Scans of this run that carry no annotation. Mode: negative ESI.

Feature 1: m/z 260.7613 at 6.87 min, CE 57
strong (>30%): 108.9018 110.8990
medium (5-30%): 112.8961
weak (<5%): 194.9942

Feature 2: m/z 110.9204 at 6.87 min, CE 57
strong (>30%): 110.8991
weak (<5%): 110.8756 110.9257

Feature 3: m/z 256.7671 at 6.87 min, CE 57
strong (>30%): 108.9019
weak (<5%): 220.8448

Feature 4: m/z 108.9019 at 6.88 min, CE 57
strong (>30%): 108.9019
medium (5-30%): 73.7272 82.9688
weak (<5%): 76.0980

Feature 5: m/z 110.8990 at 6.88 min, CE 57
strong (>30%): 110.8990
medium (5-30%): 55.0656 65.7192

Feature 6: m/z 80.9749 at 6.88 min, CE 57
strong (>30%): 53.3950 56.9601 59.9302 61.3732 63.3647 65.5042 73.4516

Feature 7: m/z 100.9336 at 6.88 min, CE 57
strong (>30%): 68.3623 75.1913 100.9334
medium (5-30%): 51.6411 58.2359 86.4092

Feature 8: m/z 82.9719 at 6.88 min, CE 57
strong (>30%): 53.9875

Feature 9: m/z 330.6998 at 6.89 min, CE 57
strong (>30%): 108.9019
weak (<5%): 182.8345 256.7678

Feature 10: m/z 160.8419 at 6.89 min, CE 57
strong (>30%): 160.8421
weak (<5%): 160.8085 160.8852

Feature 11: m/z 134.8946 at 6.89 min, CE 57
strong (>30%): 134.8946
medium (5-30%): 99.9258

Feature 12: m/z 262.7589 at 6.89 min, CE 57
strong (>30%): 110.8990 112.8964
medium (5-30%): 96.0686 108.9017 114.8951 176.0970 184.0563 203.0763 212.9304 232.2279 241.8846

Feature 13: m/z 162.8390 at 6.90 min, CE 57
strong (>30%): 162.8391
weak (<5%): 162.7936 162.8069 162.8779

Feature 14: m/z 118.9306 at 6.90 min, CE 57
strong (>30%): 58.4036 65.0493 73.0299 88.2289 118.9269

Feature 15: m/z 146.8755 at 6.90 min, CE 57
strong (>30%): 51.7410 93.5871

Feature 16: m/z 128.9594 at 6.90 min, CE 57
strong (>30%): 50.4544 69.7571 76.0363 104.9248 110.9966 118.4477

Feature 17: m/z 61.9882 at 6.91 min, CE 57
strong (>30%): 61.9882

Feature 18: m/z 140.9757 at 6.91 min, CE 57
strong (>30%): 60.8936 70.9456

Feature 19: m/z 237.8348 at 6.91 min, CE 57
strong (>30%): 108.9019 110.8995
medium (5-30%): 51.9686 84.0398 184.8324 226.2193

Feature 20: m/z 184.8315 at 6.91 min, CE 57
strong (>30%): 108.9019 110.8991

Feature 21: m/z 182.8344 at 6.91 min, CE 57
strong (>30%): 108.9019

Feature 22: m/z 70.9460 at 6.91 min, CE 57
strong (>30%): 50.6085 52.4021 52.5986 52.8577 53.3270 53.7241 55.0462 55.7063 58.7355 59.1079 59.6555 60.1484 61.2720 63.2350 63.6558 63.9054 65.6920 66.9561

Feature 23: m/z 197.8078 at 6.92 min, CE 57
strong (>30%): 160.8421 162.8391 197.8079

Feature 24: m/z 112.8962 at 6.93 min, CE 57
strong (>30%): 68.9957
medium (5-30%): 112.8964

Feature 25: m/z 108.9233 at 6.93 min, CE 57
strong (>30%): 50.5428 62.1781 79.0299

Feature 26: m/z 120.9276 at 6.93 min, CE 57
strong (>30%): 51.4072 84.0037 98.0020

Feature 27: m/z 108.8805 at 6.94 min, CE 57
strong (>30%): 66.4846 75.8111 91.2735 92.7267

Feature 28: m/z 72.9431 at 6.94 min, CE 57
strong (>30%): 50.0545 72.9435

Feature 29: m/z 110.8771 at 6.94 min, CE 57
strong (>30%): 53.4166 63.4666 70.3655 72.9751 77.2777 88.8605

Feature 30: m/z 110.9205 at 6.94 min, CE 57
strong (>30%): 61.5350 81.8463 88.9823

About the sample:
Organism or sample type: Homo sapiens
Mass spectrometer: Thermo Q Exactive HF hybrid Orbitrap
Strain: A549
Material: A549 cells
Time: 4 days
Treatment: mock infection (DMEM only)
Sample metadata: genotype: Human
Dataset: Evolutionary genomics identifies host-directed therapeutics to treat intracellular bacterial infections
